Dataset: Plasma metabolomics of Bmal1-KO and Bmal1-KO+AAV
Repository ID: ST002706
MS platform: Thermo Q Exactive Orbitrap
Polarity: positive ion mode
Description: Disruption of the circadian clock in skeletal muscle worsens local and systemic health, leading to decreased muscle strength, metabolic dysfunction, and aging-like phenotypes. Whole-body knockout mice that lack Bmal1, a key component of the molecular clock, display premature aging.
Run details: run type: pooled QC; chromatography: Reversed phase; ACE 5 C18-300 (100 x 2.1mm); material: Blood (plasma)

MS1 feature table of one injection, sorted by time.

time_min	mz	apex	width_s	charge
1.23	161.969	3.2e5	72	-
1.23	162.967	2.8e5	72	-
1.23	200.972	2.1e5	73	-
1.23	157.083	1.8e5	71	1
1.23	163.965	1.4e5	72	-
1.23	171.101	8.6e4	97	-
1.23	204.966	3.4e4	62	-
1.23	413.265	3.4e4	60	-
1.26	198.025	1.2e5	2	-
1.26	158.040	6.4e4	40	-
1.26	157.046	5.6e4	41	-
1.26	123.103	5.1e4	3	-
1.26	121.096	4.2e4	3	-
1.26	198.087	1.2e5	3	-
1.27	142.961	4.7e4	18	-
1.27	160.060	3.2e4	3	-
1.28	83.022	2.2e5	57	-
1.33	193.989	3.8e4	62	-
1.33	254.948	3.4e4	60	-
1.34	70.066	7.3e4	5	-
1.34	183.988	3.9e4	63	-
1.38	226.953	4.7e4	62	-
1.40	100.033	5.6e4	61	-
1.40	143.081	3.1e4	3	-
1.41	151.035	1.5e5	72	-
1.42	82.538	1.3e5	56	-
1.43	167.012	3.9e4	77	-
1.46	131.974	4.3e4	71	-
1.46	142.961	3.9e4	2	-
1.48	142.961	4.0e4	2	-
1.48	179.493	2.8e4	70	-
1.49	198.000	3.2e4	63	-
1.50	156.014	3.4e4	62	-
1.51	142.961	5.9e4	2	-
1.51	178.990	5.6e4	72	-
1.51	172.040	2.0e5	3	-
1.51	257.146	1.8e5	3	1
1.51	102.055	1.2e5	4	-
1.53	142.961	4.0e4	2	-
1.54	184.969	5.3e4	72	-
1.58	146.029	9.7e4	62	-
1.59	160.972	4.4e4	72	-
1.60	158.972	5.1e4	44	-
1.61	189.127	3.0e4	61	-
1.62	129.052	3.1e5	5	1
1.64	132.998	4.8e4	41	-
1.64	107.070	4.5e4	77	-
1.64	90.020	3.2e4	62	-
1.65	105.003	1.4e5	72	-
1.65	102.970	1.4e5	73	-
1.65	123.014	3.2e4	35	-
1.65	151.009	2.9e4	42	-
1.65	136.073	3.8e4	62	-
1.67	142.961	4.4e4	9	-
1.73	174.024	3.2e4	61	-
1.73	142.962	4.6e4	19	-
1.75	251.142	4.5e4	4	-
1.75	227.076	3.3e5	3	1
1.76	87.027	3.9e4	3	-
1.79	103.539	3.5e4	4	-
1.80	113.057	8.3e4	3	-
1.81	191.000	4.1e4	3	-
1.82	260.105	7.5e4	4	1
1.82	282.087	5.8e4	4	-
1.87	84.960	2.3e5	73	-
1.87	88.525	5.9e4	26	-
1.87	262.164	5.3e4	60	-
1.87	143.996	2.8e5	74	-
1.87	102.034	9.4e4	1	-
1.87	120.981	4.7e4	37	-
1.94	190.022	3.0e4	3	-
1.96	167.037	3.5e5	4	1
1.96	204.993	1.1e5	3	-
1.96	152.031	2.8e4	3	-
1.96	130.050	2.5e5	3	1
1.96	212.094	5.8e4	4	-
1.97	110.060	3.4e4	5	-
1.98	446.120	3.4e4	79	-
2.00	108.081	3.1e4	77	-
2.01	124.507	1.0e5	2	-
2.01	146.529	7.1e4	2	-
2.01	222.112	4.2e4	4	-
2.01	138.025	3.4e4	3	-
2.01	153.499	3.7e4	2	-
2.01	240.122	3.2e4	2	-
2.01	285.984	3.2e4	2	-
2.01	146.515	3.2e4	1	-
2.01	163.111	2.7e5	314	-
2.01	187.939	4.1e4	3	-
2.01	105.070	3.8e4	62	-
2.01	138.523	3.1e4	2	-
2.02	236.997	2.0e5	11	-
2.02	276.985	1.0e5	3	-
2.02	143.010	7.9e4	3	-
2.02	264.963	7.5e4	1	-
2.02	166.025	7.1e4	2	-
2.02	436.340	6.8e4	3	-
2.02	242.982	6.3e4	3	-
2.02	203.002	6.1e4	1	-
2.02	147.509	4.9e4	2	-
2.02	167.997	4.7e4	3	-
2.02	158.996	4.5e4	2	-
2.02	114.521	4.0e4	1	-
2.02	255.008	3.8e4	2	-
2.02	272.970	3.7e4	2	-
2.02	161.961	3.4e4	4	-
2.02	262.996	3.5e5	8	-
2.02	204.519	1.8e5	6	-
2.02	172.010	1.1e5	2	-
2.02	201.956	9.1e4	7	-
2.02	256.030	8.8e4	7	-
2.02	429.024	7.7e4	3	-
2.02	196.991	6.7e4	6	-
2.02	294.959	6.4e4	2	-
2.02	123.526	3.8e4	2	-
2.02	220.993	1.5e5	6	-
2.02	187.986	1.4e5	2	-
2.02	155.020	1.1e5	3	-
2.02	148.096	5.6e4	13	-
2.02	459.953	5.0e4	2	-
2.03	205.018	1.1e5	6	-
2.03	469.998	5.4e4	4	-
2.03	616.036	5.3e4	6	-
2.03	262.010	5.1e4	6	-
2.03	415.964	4.6e4	1	-
2.03	128.519	7.5e4	3	-
2.03	181.158	5.6e4	1	-
2.03	214.003	1.1e5	5	-
2.03	113.012	5.8e4	3	-
2.03	281.007	5.8e4	3	-
2.03	197.005	3.6e4	2	-
2.04	371.100	3.2e5	322	1
2.04	121.065	2.7e5	371	-
2.04	121.101	1.3e5	103	-
2.04	117.018	1.1e5	6	-
2.04	279.158	1.1e5	102	-
2.04	220.181	1.0e5	81	-
2.04	179.999	1.0e5	2	-
2.04	181.015	8.8e4	1	-
2.04	122.060	7.4e4	3	-
2.04	191.001	6.6e4	2	-
2.04	167.143	6.0e4	21	-
2.04	427.015	3.0e4	4	-
2.04	441.978	2.2e5	5	-
2.04	599.056	1.5e5	4	1
2.04	119.081	1.5e5	10	-
2.04	291.010	8.9e4	4	-
2.04	113.505	8.4e4	3	-
2.04	404.033	7.9e4	1	-
2.04	237.183	7.2e4	2	-
2.04	171.174	6.9e4	22	-
2.04	105.018	6.2e4	1	-
2.04	435.976	1.7e5	4	-
2.04	430.489	8.8e4	2	-
2.04	220.495	7.3e4	2	-
2.05	410.047	3.5e4	4	-
2.05	115.003	2.8e5	4	-
2.05	232.987	2.5e5	5	-
2.05	428.977	2.5e5	4	-
2.05	442.976	1.6e5	4	-
2.05	436.983	1.3e5	4	-
2.05	143.143	9.4e4	82	-
2.05	430.992	7.9e4	3	-
2.05	151.075	7.4e4	2	-
2.05	84.021	7.2e4	1	-
2.05	631.004	6.6e4	4	-
2.05	439.980	3.1e5	4	-
2.05	195.039	2.4e5	3	-
2.05	310.017	1.6e5	3	-
2.05	309.523	8.0e4	4	-
2.05	189.507	6.6e4	1	-
2.05	140.986	6.1e4	3	-
2.05	115.994	2.9e4	2	-
2.06	199.042	7.8e4	3	-
2.06	424.010	7.1e4	2	-
2.06	281.007	6.8e4	4	-
2.06	451.988	6.4e4	2	-
2.06	409.046	2.5e5	4	-
2.06	226.055	1.6e5	4	-
2.06	433.977	1.3e5	4	-
2.06	70.001	7.6e4	2	-
2.06	74.097	3.2e4	3	-
2.06	615.034	2.1e5	5	-
2.06	179.999	1.1e5	3	-
2.06	305.966	1.1e5	7	-
2.06	290.978	9.2e4	5	-
2.06	146.529	8.5e4	4	-
2.06	429.978	7.4e4	2	-
2.06	214.089	6.1e4	102	-
2.06	140.115	5.7e4	20	-
2.07	165.039	1.4e5	3	-
2.07	221.992	6.1e4	5	-
2.07	99.008	3.4e4	5	-
2.07	173.153	7.5e4	20	-
2.07	90.055	6.5e4	1	-
2.07	164.054	5.3e4	3	-
2.07	169.010	2.8e5	7	1
2.07	91.054	2.4e5	2	-
2.07	223.063	1.2e5	100	-
2.07	289.980	1.1e5	8	-
2.07	134.005	8.8e4	4	-
2.07	124.507	8.2e4	5	-
2.07	166.025	8.0e4	1	-
2.07	224.128	7.7e4	9	-
2.07	171.149	7.3e4	20	-
2.07	288.982	5.5e4	4	-
2.07	264.963	5.1e4	5	-
2.07	193.158	4.5e4	3	-
2.08	235.002	1.6e5	8	-
2.08	203.002	6.1e4	3	-
2.08	114.521	4.7e4	3	-
2.08	205.085	4.5e4	20	-
2.08	219.993	3.0e5	6	2
2.08	146.081	9.3e4	10	-
2.08	221.493	7.8e4	2	-
2.08	79.055	6.1e4	21	-
2.08	114.073	6.1e4	23	-
2.08	416.013	3.7e4	1	-
2.08	119.089	3.3e5	13	-
2.08	131.515	1.8e5	4	-
2.08	105.037	1.0e5	3	-
2.08	182.962	6.0e4	19	-
2.08	165.127	3.5e4	1	-
2.08	201.184	3.4e4	19	-
2.09	136.507	2.5e5	8	-
2.09	137.524	1.6e5	9	-
2.09	146.014	1.3e5	8	-
2.09	248.991	9.7e4	5	-
2.09	263.956	9.1e4	5	-
2.09	196.977	7.1e4	6	-
2.09	245.945	4.5e4	3	-
2.09	216.991	4.4e4	4	-
2.09	187.939	4.0e4	5	-
2.09	138.025	3.9e4	4	-
2.09	172.096	3.8e4	3	-
2.09	289.954	3.5e4	5	-
2.09	285.017	3.5e4	2	-
2.09	115.502	3.3e4	1	-
2.09	189.004	3.4e5	6	-
2.09	261.008	2.6e5	8	-
2.09	189.122	2.5e5	3	-
2.09	219.966	1.4e5	12	-
2.09	163.075	8.4e4	20	-
2.09	242.982	7.7e4	5	-
2.09	191.971	5.3e4	4	-
2.09	147.509	4.2e4	3	-
2.09	71.086	4.1e4	20	-
2.09	104.071	3.9e4	8	-
2.09	264.000	3.7e4	3	-
2.09	211.168	3.6e4	19	-
2.09	223.096	3.5e4	19	-
2.09	213.185	2.9e4	4	-
2.09	195.137	2.9e4	19	-
2.09	199.095	2.8e4	17	-
2.09	122.510	3.4e5	9	-
2.09	167.997	4.2e4	4	-
2.09	195.101	3.7e4	19	-
2.09	124.047	3.7e4	18	-
2.09	158.154	3.6e4	21	-
2.09	235.960	3.3e4	4	-
2.09	285.984	3.1e4	4	-
2.09	213.221	3.0e4	19	-
2.09	144.065	2.9e4	12	-
2.10	89.108	5.8e4	11	-
2.10	112.006	5.1e4	18	-
2.10	153.498	4.5e4	1	-
2.10	199.205	4.1e4	18	-
2.10	225.148	3.8e4	18	-
2.10	115.095	3.6e4	18	-
2.10	169.158	3.5e4	19	-
2.10	123.526	3.4e4	3	-
2.10	272.971	3.1e4	3	-
2.10	143.010	7.5e4	3	-
2.10	139.050	5.1e4	4	-
2.10	133.064	3.3e4	19	-
2.10	191.012	2.9e4	4	-
2.10	328.983	2.9e4	6	-
2.10	228.981	2.8e4	4	-
2.11	161.961	4.2e4	4	-
2.11	158.996	4.0e4	6	-
2.11	255.008	3.3e4	4	-
2.11	124.040	3.1e4	11	-
2.11	156.514	2.9e4	2	-
2.11	276.986	1.0e5	10	-
2.11	167.070	3.6e4	19	-
2.11	217.158	3.6e4	20	-
2.11	128.071	3.1e4	18	-
2.12	132.003	3.2e4	18	-
2.13	178.990	4.1e4	18	-
2.13	164.115	2.9e4	20	-
2.15	341.933	3.1e4	13	-
2.15	154.966	7.9e4	19	-
2.15	81.015	2.8e4	16	-
2.16	167.033	2.9e4	20	-
2.17	185.983	1.1e5	19	-
2.17	209.153	4.4e4	20	-
2.17	181.049	3.4e4	19	-
2.17	223.988	8.2e4	18	-
2.17	148.039	7.2e4	20	-
2.18	116.966	9.2e4	18	-
2.18	223.169	4.7e4	19	-
2.18	140.995	6.9e4	18	-
2.18	132.998	4.9e4	18	-
2.19	122.019	1.0e5	18	-
2.19	199.988	3.7e4	16	-
2.20	162.997	4.1e4	18	-
2.20	126.972	3.1e4	18	-
2.21	180.989	3.3e4	18	-
2.21	345.060	5.3e4	4	-
2.21	142.991	2.9e4	18	-
2.22	107.070	3.7e4	19	-
2.22	193.989	3.0e4	17	-
2.22	142.962	4.4e4	17	-
2.23	171.014	9.9e4	4	-
2.23	104.519	7.1e4	3	-
2.23	184.985	3.0e5	19	-
2.23	161.969	2.5e5	18	-
2.23	140.961	6.2e4	18	-
2.23	204.985	5.0e4	3	-
2.23	194.941	3.9e4	3	-
2.24	167.055	1.7e5	3	-
2.24	149.044	1.4e5	3	-
2.24	232.979	1.4e5	4	1
2.24	181.010	9.1e4	4	-
2.24	209.005	6.1e4	4	-
2.24	118.050	4.6e4	4	-
2.24	153.015	3.5e4	3	-
2.24	93.037	2.6e5	4	-
2.24	75.027	2.2e5	4	-
2.24	82.538	6.9e4	18	-
2.24	204.026	4.4e4	3	-
2.24	171.025	4.3e4	3	-
2.25	209.964	1.1e5	4	-
2.25	121.028	4.5e4	20	-
2.25	155.974	4.5e4	17	-
2.25	151.035	1.1e5	18	-
2.26	200.972	1.8e5	18	-
2.26	162.967	1.8e5	17	-
2.26	129.052	1.2e5	12	-
2.26	186.980	1.2e5	18	-
2.26	163.965	1.0e5	17	-
2.26	105.070	4.4e4	20	-
2.26	237.146	3.1e4	19	-
2.27	157.083	1.5e5	19	-
2.27	150.014	6.4e4	18	-
2.27	176.013	5.6e4	18	-
2.27	148.018	1.3e5	17	-
2.29	171.992	1.1e5	17	-
2.29	211.096	3.0e4	18	-
2.29	191.104	2.9e4	18	-
2.29	83.022	1.7e5	11	-
2.29	160.972	3.4e4	16	-
2.29	140.951	3.3e4	17	-
2.30	176.972	3.3e5	16	-
2.30	146.029	8.7e4	15	-
2.30	145.954	8.2e4	19	-
2.30	167.977	3.3e4	18	-
2.30	135.044	2.9e4	21	-
2.30	99.004	5.4e4	18	-
2.30	117.935	4.4e4	17	-
2.30	100.033	4.4e4	14	-
2.30	131.974	3.7e4	16	-
2.30	90.020	3.0e4	16	-
2.31	105.003	1.6e5	17	1
2.31	97.008	1.6e5	17	-
2.31	98.984	8.4e4	18	-
2.31	152.997	7.7e4	16	-
2.31	86.993	7.7e4	19	-
2.31	153.955	7.2e4	8	-
2.31	157.046	4.9e4	11	-
2.31	120.981	4.9e4	15	-
2.31	88.525	4.8e4	16	-
2.31	102.034	4.7e4	2	-
2.31	108.053	4.4e4	19	-
2.31	158.972	4.4e4	16	-
2.31	79.520	4.3e4	18	-
2.31	125.960	3.3e4	9	-
2.31	123.014	3.3e4	15	-
2.31	76.040	3.2e4	21	-
2.31	103.087	3.0e4	18	-
2.31	128.951	3.1e5	17	-
2.31	126.998	3.0e4	18	-
2.31	80.050	3.0e4	18	-
2.31	138.986	2.9e4	16	-
2.32	157.974	7.4e4	17	-
2.32	174.984	6.6e4	16	-
2.32	158.040	5.0e4	10	-
2.32	204.966	3.2e4	13	-
2.32	89.071	3.1e4	17	-
2.33	226.953	3.3e4	14	-
2.34	120.024	3.1e5	19	-
2.34	139.982	3.0e5	19	-
2.34	143.996	2.7e5	16	-
2.34	84.960	2.4e5	17	-
2.34	113.964	1.9e5	19	-
2.34	130.017	1.3e5	17	-
2.34	139.963	1.1e5	18	-
2.34	172.977	1.0e5	18	-
2.34	146.961	7.3e4	15	-
2.34	107.951	6.7e4	17	-
